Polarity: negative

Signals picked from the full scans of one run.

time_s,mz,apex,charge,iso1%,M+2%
351,524.360,1.0e1,-,-,-
352,162.984,1.6e1,-,-,-
352,100.933,1.6e1,-,-,-
352,112.985,9.1e0,-,-,-
352,478.093,3.0e1,-,-,-
352,179.110,9.1e0,-,-,-
352,372.047,8.2e0,-,-,-
353,523.354,3.8e1,-,-,-
353,677.134,2.4e1,-,-,-
353,206.976,2.4e1,-,-,-
353,467.119,1.8e1,-,-,-
353,178.981,1.1e1,-,-,-
353,117.930,1.2e1,-,-,-
353,118.996,1.0e1,-,-,-
355,621.357,1.5e1,-,-,-
356,835.341,4.8e1,-,-,-
356,851.333,3.8e1,-,-,-
356,765.407,1.6e1,-,-,-
357,520.325,3.9e1,-,-,-
357,103.921,1.8e1,-,-,-
357,183.019,1.4e1,-,-,-
358,531.029,2.2e1,-,-,-
359,495.118,6.4e1,-,-,-
359,591.035,3.8e1,-,-,-
359,580.044,2.7e1,-,-,-
359,578.042,8.3e1,-,-,-
359,1048.135,4.7e1,-,-,-
359,1122.384,3.5e1,-,-,-
359,1111.394,3.3e1,-,-,-
359,1096.404,3.2e1,-,-,-
360,574.071,6.2e1,-,-,-
360,290.991,6.0e1,-,-,-
360,1107.115,3.8e1,-,-,-
360,477.378,3.7e1,-,-,-
360,480.516,3.4e1,-,-,-
360,344.910,2.4e1,-,-,-
360,932.264,2.0e1,-,-,-
360,1094.395,8.9e1,-,-,-
360,444.104,8.3e1,1,33,-
360,926.193,6.6e1,-,-,-
360,179.886,4.9e1,-,-,-
360,572.058,4.6e1,-,-,-
360,844.096,4.5e1,-,-,-
360,259.021,4.2e1,-,-,-
360,1468.299,3.1e1,-,-,-
360,345.924,3.1e1,-,-,-
360,718.113,2.7e1,-,-,-
360,1055.211,2.7e1,-,-,-
360,1050.148,2.6e1,-,-,-
360,1976.400,2.1e1,-,-,-
361,462.103,5.8e1,1,39,-
361,1033.184,5.7e1,-,-,-
361,1499.275,5.5e1,1,142,109
361,496.092,5.4e1,-,-,-
361,1481.271,4.2e1,1,125,-
361,336.040,3.6e1,-,-,-
361,560.080,3.5e1,-,-,-
361,1470.311,3.3e1,-,-,-
361,1059.116,3.2e1,-,-,-
361,1087.105,2.7e1,-,-,-
361,381.560,2.4e1,-,-,-
361,602.995,2.3e1,-,-,-
361,701.968,1.9e1,-,-,-
361,421.534,1.7e1,-,-,-
361,724.937,1.4e1,-,-,-
361,314.065,1.4e1,-,-,-
361,1012.158,7.8e1,-,-,-
361,1104.112,6.4e1,1,90,-
361,1002.157,5.0e1,-,-,-
361,518.087,4.5e1,-,-,-
361,1042.116,4.2e1,-,-,-
361,336.046,3.6e1,-,-,-
361,958.245,3.6e1,-,-,-
361,1471.335,2.2e1,-,-,-
361,1045.132,2.1e1,-,-,-
361,429.113,1.7e1,-,-,-
362,477.940,8.2e1,-,-,-
362,1013.144,6.0e1,-,-,-
362,152.899,4.5e1,-,-,-
362,602.984,2.5e1,-,-,-
362,1507.263,2.3e1,-,-,-
362,1022.137,8.9e1,-,-,-
362,476.894,6.9e1,-,-,-
362,571.037,5.6e1,-,-,-
362,1024.137,4.3e1,-,-,-
362,226.884,4.2e1,-,-,-
362,1055.186,3.7e1,-,-,-
362,449.069,3.1e1,-,-,-
362,600.985,3.1e1,-,-,-
363,474.099,8.8e1,-,-,-
363,428.113,7.7e1,-,-,-
363,546.082,6.9e1,-,-,-
363,571.050,5.5e1,-,-,-
363,1077.081,3.9e1,-,-,-
363,992.210,3.8e1,-,-,-
363,1048.152,2.6e1,-,-,-
363,168.893,2.2e1,-,-,-
363,532.041,5.9e1,-,-,-
363,496.101,4.9e1,-,-,-
363,691.964,3.9e1,-,-,-
364,518.094,6.8e1,-,-,-
364,879.197,4.8e1,-,-,-
364,691.951,4.2e1,-,-,-
364,1061.124,3.3e1,-,-,-
364,431.125,2.6e1,-,-,-
364,724.947,1.1e1,-,-,-
364,693.963,1.4e1,-,-,-
365,534.036,4.9e1,-,-,-
365,480.919,2.6e1,-,-,-
365,597.119,1.0e1,-,-,-
365,591.025,6.7e1,-,-,-
365,448.069,3.2e1,-,-,-
365,450.073,9.1e0,-,-,-
366,521.341,3.3e1,1,39,-
366,102.950,2.1e1,-,-,-
366,677.145,1.9e1,-,-,-
366,691.090,1.8e1,-,-,-
366,501.295,8.4e0,-,-,-
366,593.031,1.5e1,-,-,-
367,100.936,2.3e1,-,-,-
368,117.932,1.9e1,-,-,-
368,563.345,1.6e1,-,-,-
368,162.987,1.3e1,-,-,-
369,519.323,9.0e1,-,-,-
369,262.866,1.3e1,-,-,-
369,565.325,1.2e1,-,-,-
369,206.977,2.0e1,-,-,-
369,603.329,1.0e1,-,-,-
370,521.333,3.5e1,-,-,-
370,533.302,9.1e0,-,-,-
371,520.336,2.2e1,-,-,-
371,641.092,1.3e1,-,-,-
371,101.944,1.1e1,-,-,-
371,183.015,1.3e1,-,-,-
372,821.328,3.5e1,-,-,-
372,677.145,1.9e1,-,-,-
373,592.175,6.5e1,-,-,-
373,162.991,1.6e1,-,-,-
374,118.999,9.9e0,-,-,-
374,493.116,6.9e1,-,-,-
374,103.923,1.6e1,-,-,-
375,102.953,2.4e1,-,-,-
376,100.934,1.7e1,-,-,-
376,478.110,4.1e1,-,-,-
376,521.331,2.4e1,-,-,-
376,577.320,2.2e1,-,-,-
376,146.945,1.5e1,-,-,-
376,178.981,1.4e1,-,-,-
376,118.993,1.0e1,-,-,-
377,593.195,2.0e1,-,-,-
377,691.099,1.7e1,-,-,-
378,561.330,2.5e1,-,-,-
378,352.860,8.1e0,-,-,-
379,162.988,1.5e1,-,-,-
379,501.314,1.5e1,-,-,-
379,619.329,1.3e1,-,-,-
379,640.114,4.1e1,-,-,-
379,612.115,1.7e1,-,-,-
379,262.864,1.5e1,-,-,-
379,617.307,1.0e1,-,-,-
380,641.119,3.4e1,-,-,-
380,593.295,1.8e1,-,-,-
380,117.928,1.6e1,-,-,-
380,572.227,1.3e1,-,-,-
381,114.942,8.3e0,-,-,-
381,478.103,2.8e1,-,-,-
381,675.260,2.4e1,-,-,-
382,675.273,1.6e1,-,-,-
383,100.937,2.0e1,-,-,-
383,183.019,1.6e1,-,-,-
383,146.940,2.0e1,-,-,-
383,144.930,1.9e1,-,-,-
384,162.983,1.4e1,-,-,-
384,206.978,2.6e1,-,-,-
384,393.030,8.3e0,-,-,-
385,179.108,2.6e1,-,-,-
385,478.111,2.1e1,-,-,-
385,805.317,1.2e1,-,-,-
385,605.352,3.2e1,-,-,-
386,577.327,1.7e1,-,-,-
386,563.337,1.5e1,-,-,-
387,137.013,4.4e1,-,-,-
387,117.932,1.5e1,-,-,-
387,262.866,1.4e1,-,-,-
387,678.153,8.5e0,-,-,-
388,115.925,3.1e1,-,-,-
389,162.987,1.9e1,-,-,-
389,112.991,8.1e0,-,-,-
389,519.326,2.7e1,-,-,-
389,174.881,9.1e0,-,-,-
390,206.976,2.6e1,-,-,-
390,623.205,3.9e1,-,-,-
390,462.111,9.1e0,-,-,-
391,478.128,8.2e1,-,-,-
393,218.872,1.3e1,-,-,-
393,125.931,9.9e0,-,-,-
393,144.925,1.5e1,-,-,-
393,707.380,1.4e1,-,-,-
394,146.939,1.5e1,-,-,-
394,117.932,1.4e1,-,-,-
394,619.341,1.4e1,-,-,-
395,575.313,1.7e1,-,-,-
395,114.941,9.1e0,-,-,-
396,603.338,3.7e1,-,-,-
397,493.102,1.0e1,-,-,-
397,162.984,1.8e1,-,-,-
397,125.928,1.0e1,-,-,-
398,609.180,9.1e0,-,-,-
399,206.977,2.9e1,-,-,-
399,604.331,1.6e1,-,-,-
399,218.878,1.6e1,-,-,-
399,605.337,1.5e1,-,-,-
400,607.169,3.6e1,-,-,-
401,137.010,3.8e1,-,-,-
401,173.874,1.3e1,-,-,-
401,501.274,9.1e0,-,-,-
402,144.924,1.8e1,-,-,-
402,117.931,1.6e1,-,-,-
402,134.991,1.2e1,-,-,-
403,103.922,1.7e1,-,-,-
403,444.138,7.4e1,-,-,-
404,492.111,4.3e1,-,-,-
404,535.082,4.1e1,1,35,-
404,162.987,1.6e1,-,-,-
404,677.134,1.1e1,-,-,-
404,145.933,1.7e1,-,-,-
405,489.078,1.5e1,-,-,-
405,112.987,1.0e1,-,-,-
405,490.121,3.3e1,-,-,-
405,190.928,1.2e1,-,-,-
406,115.924,3.9e1,-,-,-
406,103.925,1.3e1,-,-,-
406,125.932,1.0e1,-,-,-
407,134.992,1.6e1,-,-,-
407,178.980,1.5e1,-,-,-
408,534.078,3.8e1,-,-,-
408,118.936,9.1e0,-,-,-
408,507.130,9.1e0,-,-,-
409,446.156,2.0e1,-,-,-
409,183.017,1.4e1,-,-,-
410,476.120,1.5e1,-,-,-
410,218.874,1.0e1,-,-,-
411,146.943,1.8e1,-,-,-
411,117.933,2.2e1,-,-,-
411,101.944,9.5e0,-,-,-
412,479.256,2.6e1,-,-,-
412,144.922,2.0e1,-,-,-
413,162.981,1.6e1,-,-,-
414,101.939,1.5e1,-,-,-
414,146.940,2.3e1,-,-,-
414,490.091,1.8e1,-,-,-
414,493.110,9.0e0,-,-,-
416,607.173,1.4e1,-,-,-
417,462.106,1.2e1,-,-,-
417,492.104,2.8e1,-,-,-
417,183.019,1.5e1,-,-,-
417,134.990,1.5e1,-,-,-
418,137.010,4.2e1,-,-,-
418,492.110,2.8e1,-,-,-
418,479.254,1.8e1,-,-,-
418,102.951,3.3e1,-,-,-
418,476.110,1.7e1,-,-,-
418,134.994,1.2e1,-,-,-
419,144.926,2.2e1,-,-,-
419,145.936,1.7e1,-,-,-
420,162.987,1.5e1,-,-,-
420,114.938,1.5e1,-,-,-
422,101.935,1.1e1,-,-,-
422,134.895,8.6e0,-,-,-
422,135.909,8.1e0,-,-,-
424,206.977,3.5e1,-,-,-
424,605.350,9.1e0,-,-,-
425,125.934,9.1e0,-,-,-
426,146.942,2.6e1,-,-,-
426,603.350,1.2e1,-,-,-
428,103.923,1.8e1,-,-,-
428,178.976,1.2e1,-,-,-
428,352.856,1.0e1,-,-,-
428,492.101,2.1e1,-,-,-
429,114.937,1.2e1,-,-,-
430,145.933,2.6e1,-,-,-
430,144.931,2.1e1,-,-,-
431,114.942,9.9e0,-,-,-
431,144.923,1.7e1,-,-,-
433,125.876,1.1e1,-,-,-
433,263.874,9.1e0,-,-,-
434,125.931,1.3e1,-,-,-
434,115.923,4.0e1,-,-,-
434,217.869,1.5e1,-,-,-
436,146.936,1.8e1,-,-,-
438,125.932,1.5e1,-,-,-
438,183.017,1.9e1,-,-,-
439,144.924,1.6e1,-,-,-
439,101.944,8.4e0,-,-,-
440,100.935,3.3e1,-,-,-
440,476.112,3.0e1,-,-,-
441,206.974,3.1e1,-,-,-
441,477.105,1.5e1,-,-,-
441,161.050,8.5e0,-,-,-
442,146.941,2.4e1,-,-,-
442,235.932,1.1e1,-,-,-
442,605.357,8.1e0,-,-,-
443,100.938,2.7e1,-,-,-
443,144.928,2.5e1,-,-,-
444,103.926,2.5e1,-,-,-
444,125.928,1.0e1,-,-,-
444,115.925,4.2e1,-,-,-
444,135.904,1.0e1,-,-,-
445,218.876,1.8e1,-,-,-
445,291.181,1.5e1,-,-,-
446,476.104,2.6e1,-,-,-
447,242.182,2.5e1,-,-,-
448,101.941,1.4e1,-,-,-
448,134.900,8.1e0,-,-,-
449,162.984,1.3e1,-,-,-
449,589.374,1.0e1,-,-,-
449,183.019,1.0e1,-,-,-
450,492.108,1.8e1,-,-,-
450,118.992,1.1e1,-,-,-
450,173.873,2.1e1,-,-,-
450,134.897,1.1e1,-,-,-
450,178.983,1.0e1,-,-,-
451,225.904,1.0e1,-,-,-
451,144.923,2.1e1,-,-,-
451,576.089,1.3e1,-,-,-
451,110.950,8.1e0,-,-,-
452,548.083,1.7e1,-,-,-
452,458.155,1.2e1,-,-,-
453,209.085,1.0e1,-,-,-
454,206.977,2.5e1,-,-,-
455,183.017,1.6e1,-,-,-
455,112.987,8.1e0,-,-,-
457,146.942,2.5e1,-,-,-
457,134.991,1.5e1,-,-,-
457,134.898,1.0e1,-,-,-
458,117.931,2.5e1,-,-,-
459,125.930,1.9e1,-,-,-
460,603.352,9.1e0,-,-,-
461,102.952,4.8e1,-,-,-
462,103.922,2.0e1,-,-,-
463,144.927,2.3e1,-,-,-
463,137.012,4.5e1,-,-,-
464,206.977,2.5e1,-,-,-
464,134.989,1.7e1,-,-,-
464,262.860,1.4e1,-,-,-
464,172.872,1.1e1,-,-,-
464,178.985,2.2e1,-,-,-
465,134.902,1.1e1,-,-,-
465,162.988,2.2e1,-,-,-
465,183.019,1.4e1,-,-,-
466,145.935,2.0e1,-,-,-
467,206.973,2.8e1,-,-,-
467,134.991,1.7e1,-,-,-
467,172.867,1.1e1,-,-,-
468,162.985,1.3e1,-,-,-
469,102.952,4.3e1,-,-,-
469,134.899,1.0e1,-,-,-
471,125.934,1.8e1,-,-,-
471,162.992,1.4e1,-,-,-
472,206.982,2.8e1,-,-,-
472,144.927,2.4e1,-,-,-
472,190.871,9.1e0,-,-,-
473,190.925,1.2e1,-,-,-
473,112.986,8.1e0,-,-,-
474,117.935,2.1e1,-,-,-
474,476.108,1.5e1,-,-,-
474,218.874,1.3e1,-,-,-
475,146.945,1.9e1,-,-,-
475,101.936,1.3e1,-,-,-
476,137.010,3.5e1,-,-,-
477,135.901,8.1e0,-,-,-
478,190.932,1.2e1,-,-,-
479,145.934,2.0e1,-,-,-
479,183.019,1.5e1,-,-,-
479,114.938,1.5e1,-,-,-
479,476.105,2.6e1,-,-,-
480,679.034,1.4e1,-,-,-
480,563.106,8.4e1,-,-,-
480,115.926,4.6e1,-,-,-
481,563.115,9.0e1,1,30,-
482,144.924,3.1e1,-,-,-
482,173.877,1.6e1,-,-,-
482,473.119,1.4e1,-,-,-
483,634.033,1.9e1,-,-,-
483,190.931,9.9e0,-,-,-
483,100.934,2.9e1,-,-,-
484,262.865,1.2e1,-,-,-
485,146.941,2.3e1,-,-,-
486,103.923,1.6e1,-,-,-
486,509.247,1.7e1,-,-,-
486,135.901,9.1e0,-,-,-
487,448.110,1.0e1,-,-,-
487,125.935,1.9e1,-,-,-
487,565.117,1.5e1,-,-,-
487,118.993,1.1e1,-,-,-
488,534.107,2.6e1,-,-,-
488,562.098,5.7e1,-,-,-
489,178.983,1.5e1,-,-,-
489,145.931,1.7e1,-,-,-
489,173.879,1.7e1,-,-,-
